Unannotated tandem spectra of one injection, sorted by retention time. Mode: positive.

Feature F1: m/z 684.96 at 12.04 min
(226.76,4)
(230.50,3)
(238.65,5)
(284.71,23)
(325.37,5)
(351.86,5)
(354.71,11)
(356.80,4)
(357.85,19)
(358.56,28)
(359.44,14)
(371.88,6)
(428.82,100)
(429.76,15)
(460.26,7)
(461.14,18)
(650.45,4)
(666.79,6)
(685.23,4)

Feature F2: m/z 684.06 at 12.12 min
(325.08,35)
(340.91,9)
(354.67,40)
(356.44,13)
(358.32,64)
(428.77,100)
(445.94,9)
(460.65,12)
(488.56,6)
(569.42,4)
(652.16,17)
(684.01,3)

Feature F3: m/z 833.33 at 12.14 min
(264.84,9)
(269.32,28)
(284.76,5)
(285.37,17)
(294.81,24)
(298.76,18)
(299.81,8)
(312.86,13)
(344.56,8)
(353.94,12)
(354.82,100)
(355.76,17)
(356.68,22)
(368.78,28)
(386.26,6)
(428.88,11)
(488.30,5)
(489.85,4)
(502.92,29)
(577.48,17)
(660.03,5)
(788.14,9)

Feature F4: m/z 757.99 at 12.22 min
(249.12,4)
(280.94,16)
(294.77,3)
(298.48,100)
(342.48,48)
(344.68,15)
(358.42,15)
(428.54,37)
(447.53,4)
(473.69,8)
(502.85,48)
(513.41,9)
(585.69,7)
(629.24,6)
(631.85,4)
(672.62,3)

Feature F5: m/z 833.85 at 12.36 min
(269.98,22)
(282.83,26)
(284.78,13)
(286.77,6)
(294.89,44)
(297.89,52)
(299.64,52)
(312.71,17)
(324.93,25)
(349.43,13)
(354.81,100)
(355.78,15)
(373.39,20)
(428.86,39)
(695.71,17)

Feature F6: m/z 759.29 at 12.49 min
(227.97,6)
(280.55,34)
(298.60,100)
(339.02,24)
(345.32,8)
(355.72,54)
(372.88,5)
(386.33,22)
(428.91,25)
(468.00,9)
(503.82,38)
(639.22,13)
(658.53,13)
(757.76,9)

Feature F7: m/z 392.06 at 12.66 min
(112.45,6)
(149.02,100)
(150.09,4)
(166.76,49)
(260.44,21)
(261.45,3)
(278.73,64)
(279.80,10)

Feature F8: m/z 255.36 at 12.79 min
(110.61,10)
(127.01,27)
(136.20,7)
(142.22,11)
(184.90,5)
(194.65,24)
(204.65,25)
(207.26,40)
(208.86,36)
(220.06,22)
(222.82,100)
(226.61,14)
(236.76,39)
(238.74,41)
(240.07,5)
(242.95,54)

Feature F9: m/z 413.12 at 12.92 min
(220.45,3)
(300.82,100)
(301.54,4)
(348.95,6)
(377.00,23)
(383.86,5)
(393.73,3)
(394.89,7)
(413.09,96)

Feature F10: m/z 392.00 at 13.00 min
(148.99,100)
(166.76,44)
(260.44,18)
(278.75,66)

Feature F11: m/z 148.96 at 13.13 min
(101.57,9)
(104.80,17)
(116.66,100)
(129.74,38)
(130.91,21)
(134.38,11)

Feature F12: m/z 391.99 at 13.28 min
(148.99,100)
(166.72,55)
(167.72,3)
(259.79,4)
(260.49,14)
(278.66,65)
(354.90,3)

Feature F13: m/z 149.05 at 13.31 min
(116.59,100)
(119.43,5)
(129.86,13)
(133.73,7)
(134.57,10)

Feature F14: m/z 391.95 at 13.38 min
(112.66,4)
(149.00,100)
(166.76,54)
(260.46,20)
(278.72,76)

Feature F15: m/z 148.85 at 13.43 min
(84.81,4)
(116.61,100)
(129.91,24)
(130.69,8)
(134.50,12)
(148.49,13)

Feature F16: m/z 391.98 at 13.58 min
(112.69,4)
(149.00,100)
(166.73,60)
(260.38,13)
(278.70,60)

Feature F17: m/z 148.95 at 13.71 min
(70.67,15)
(116.74,100)
(129.78,14)
(133.72,17)
(134.56,24)
(136.42,4)

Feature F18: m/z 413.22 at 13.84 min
(170.64,3)
(184.36,3)
(226.83,1)
(242.27,3)
(300.92,40)
(301.88,4)
(380.26,1)
(389.12,4)
(413.10,100)

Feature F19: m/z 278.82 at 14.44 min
(149.11,38)
(166.64,100)
(180.65,7)
(204.57,18)
(220.54,8)
(250.66,4)
(279.04,6)

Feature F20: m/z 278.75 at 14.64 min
(89.54,3)
(112.70,5)
(149.01,55)
(166.08,12)
(166.69,65)
(204.56,100)
(228.83,5)
(242.58,5)
(260.03,6)
(264.32,10)

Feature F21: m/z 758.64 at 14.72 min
(238.79,3)
(248.96,4)
(265.18,6)
(266.63,11)
(281.03,19)
(282.54,6)
(294.68,9)
(298.50,100)
(299.11,4)
(312.61,10)
(340.89,6)
(342.33,4)
(354.68,5)
(355.89,8)
(358.55,18)
(372.62,6)
(415.72,5)
(422.62,7)
(428.81,40)
(471.87,3)
(502.66,55)
(758.46,8)

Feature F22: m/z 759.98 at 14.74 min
(264.94,5)
(266.36,7)
(267.87,4)
(268.48,5)
(281.03,19)
(282.45,39)
(283.65,6)
(298.48,100)
(299.49,75)
(300.67,30)
(312.52,13)
(313.81,8)
(325.19,5)
(341.93,5)
(342.60,11)
(343.36,5)
(344.59,7)
(354.83,8)
(356.13,13)
(358.46,38)
(359.48,13)
(360.50,8)
(371.74,4)
(374.20,7)
(412.15,9)
(415.17,12)
(415.99,5)
(428.89,21)
(429.76,29)
(502.81,40)
(503.97,48)
(504.88,19)
(534.81,5)
(552.76,6)
(602.93,6)
(743.01,7)

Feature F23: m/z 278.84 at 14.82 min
(149.00,45)
(163.05,3)
(166.70,72)
(197.65,7)
(203.78,21)
(204.66,100)
(234.24,5)
(261.44,10)
(262.17,13)

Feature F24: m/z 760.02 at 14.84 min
(257.89,7)
(266.14,10)
(266.98,19)
(268.13,5)
(268.91,8)
(280.94,23)
(281.87,19)
(282.64,32)
(283.55,6)
(294.98,6)
(298.49,100)
(299.54,49)
(300.38,30)
(312.55,15)
(313.58,10)
(324.76,7)
(329.20,7)
(354.96,12)
(355.79,17)
(357.60,5)
(358.59,30)
(359.53,24)
(372.64,11)
(373.50,6)
(400.61,7)
(414.93,15)
(419.36,4)
(428.94,13)
(429.93,16)
(445.37,7)
(502.83,23)
(503.78,55)
(504.87,11)
(639.69,4)
(714.12,16)
(729.24,5)

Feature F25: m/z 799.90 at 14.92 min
(523.52,96)
(559.40,5)
(642.48,100)
(684.83,14)
(686.09,43)
(712.77,16)
(752.74,23)
(754.04,42)
(764.63,12)
(768.76,92)
(771.68,14)
(772.68,32)
(775.57,25)
(781.08,31)

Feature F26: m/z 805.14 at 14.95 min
(300.82,8)
(314.04,5)
(358.95,3)
(413.08,100)
(414.06,96)
(705.11,13)
(771.58,5)

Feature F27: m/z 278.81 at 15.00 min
(86.87,6)
(112.48,3)
(148.91,61)
(166.76,21)
(204.66,100)
(215.06,4)
(218.80,4)
(222.64,18)
(242.80,3)
(246.59,9)
(248.22,4)
(252.22,14)
(260.42,5)
(278.89,8)

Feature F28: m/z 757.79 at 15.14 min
(220.69,4)
(266.83,19)
(280.90,40)
(282.38,9)
(298.44,100)
(312.64,16)
(314.85,13)
(324.92,6)
(329.79,9)
(341.75,6)
(342.42,10)
(344.53,19)
(354.69,14)
(356.43,9)
(358.42,66)
(368.79,5)
(370.86,6)
(372.54,25)
(414.52,6)
(428.87,23)
(444.76,4)
(446.52,6)
(502.51,21)
(635.94,9)
(695.16,6)

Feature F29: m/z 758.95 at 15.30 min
(266.80,12)
(280.91,22)
(282.71,4)
(298.51,100)
(299.63,20)
(312.66,5)
(324.97,7)
(344.69,4)
(355.02,6)
(356.58,3)
(358.40,34)
(390.75,7)
(414.70,13)
(428.80,39)
(502.03,7)
(502.87,24)
(503.70,9)
(654.67,4)

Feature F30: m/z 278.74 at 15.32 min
(112.72,16)
(146.64,9)
(148.97,100)
(160.91,10)
(162.99,28)
(166.74,27)
(182.30,9)
(202.74,11)
(203.64,21)
(204.70,66)
(250.55,8)
(260.89,37)
(266.19,5)

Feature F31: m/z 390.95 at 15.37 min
(112.61,5)
(149.01,100)
(166.78,52)
(180.75,3)
(260.29,15)
(277.98,4)
(278.73,63)

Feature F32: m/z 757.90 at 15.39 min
(239.06,6)
(250.73,6)
(264.91,15)
(266.99,52)
(281.21,50)
(282.57,17)
(296.84,17)
(298.41,100)
(312.55,9)
(325.07,26)
(341.22,18)
(344.59,53)
(354.64,7)
(358.15,82)
(358.82,16)
(368.83,47)
(414.84,58)
(418.33,7)
(428.60,50)
(430.20,4)
(470.82,8)
(501.12,10)
(502.00,4)
(502.68,95)
(534.56,22)
(548.43,16)
(588.20,5)
(636.77,25)
(644.11,20)
(645.16,28)
(661.59,10)
(669.14,29)
(688.76,4)
(711.32,35)
(719.78,15)
(739.10,9)

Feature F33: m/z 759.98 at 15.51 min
(266.99,21)
(280.93,14)
(281.94,15)
(282.73,13)
(284.71,4)
(296.61,6)
(298.52,100)
(299.57,31)
(300.56,7)
(313.52,10)
(324.64,3)
(325.35,3)
(333.63,3)
(344.45,7)
(346.12,8)
(354.84,6)
(355.87,10)
(358.52,32)
(359.61,7)
(360.30,4)
(415.88,9)
(428.82,13)
(429.79,14)
(430.72,4)
(448.29,3)
(502.61,17)
(503.72,36)
(564.38,3)
(710.40,9)
(722.53,4)
(728.48,4)
(759.61,5)

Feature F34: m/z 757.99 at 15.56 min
(221.24,3)
(238.85,5)
(265.25,18)
(266.99,20)
(268.96,5)
(280.83,40)
(281.62,7)
(282.72,6)
(296.63,9)
(298.48,100)
(312.57,27)
(314.43,4)
(325.03,9)
(327.09,12)
(341.69,6)
(342.36,7)
(343.16,3)
(344.56,11)
(354.79,11)
(357.04,8)
(358.45,42)
(371.05,3)
(414.69,24)
(428.92,25)
(460.53,5)
(502.69,46)
(534.20,4)
(562.80,4)
(564.65,9)
(570.81,4)
(588.06,6)
(677.92,5)
(683.97,4)
(729.94,7)
(736.83,5)
(738.96,6)

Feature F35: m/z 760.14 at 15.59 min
(238.29,9)
(264.83,8)
(266.67,7)
(268.02,7)
(280.84,17)
(282.13,20)
(282.82,14)
(297.86,35)
(298.69,100)
(299.71,72)
(300.61,31)
(312.48,10)
(313.56,7)
(314.49,8)
(325.02,10)
(326.28,9)
(343.89,6)
(344.74,7)
(345.42,7)
(356.69,18)
(358.63,55)
(359.60,25)
(360.44,27)
(371.92,7)
(400.78,7)
(414.91,26)
(416.05,11)
(428.78,33)
(429.91,31)
(447.76,7)
(459.39,6)
(502.79,56)
(503.77,54)
(504.78,26)
(647.30,11)
(725.71,6)

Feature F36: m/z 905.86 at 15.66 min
(284.68,6)
(298.23,6)
(325.21,19)
(340.87,8)
(342.40,21)
(354.86,49)
(356.55,4)
(358.38,62)
(372.01,9)
(372.67,12)
(412.84,7)
(428.80,100)
(460.07,7)
(660.29,7)
(904.33,3)

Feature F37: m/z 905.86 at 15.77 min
(280.43,10)
(282.78,4)
(284.58,7)
(290.76,4)
(298.66,9)
(325.17,22)
(340.65,4)
(342.50,9)
(354.77,40)
(357.56,24)
(358.57,63)
(372.50,10)
(386.60,5)
(428.80,100)
(502.75,5)
(557.11,3)
(792.16,3)
(805.02,3)
(887.50,4)

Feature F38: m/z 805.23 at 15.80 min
(413.04,84)
(414.07,100)
(429.82,6)
(505.63,5)
(506.77,6)
(507.97,11)
(534.78,3)
(689.91,4)
(759.39,3)

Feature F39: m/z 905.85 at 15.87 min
(268.50,4)
(284.82,12)
(294.92,6)
(298.44,7)
(312.42,6)
(324.92,9)
(327.17,5)
(341.02,11)
(342.14,15)
(344.68,10)
(354.86,24)
(357.91,15)
(358.53,56)
(372.40,6)
(390.32,6)
(399.05,3)
(428.83,100)
(460.73,7)
(576.78,8)
(663.21,9)
(724.31,6)
(774.00,5)
(887.77,5)

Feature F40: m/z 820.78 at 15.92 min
(376.28,32)
(442.15,32)
(566.65,59)
(634.80,6)
(705.05,8)
(770.48,7)
(776.85,9)
(785.34,59)
(789.26,30)
(790.02,18)
(799.87,15)
(821.15,100)

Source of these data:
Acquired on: LCQ Advantage
Preparation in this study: Culture extracts fractionated into seven fractions (A-G), each run in triplicate; LC-MS/MS on an LCQ Advantage ion trap.
Treatment: untreated
Run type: medium control
Data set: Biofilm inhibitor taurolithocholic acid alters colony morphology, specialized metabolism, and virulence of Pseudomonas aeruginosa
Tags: Bile acids, biofilms, taurolithocholic acid
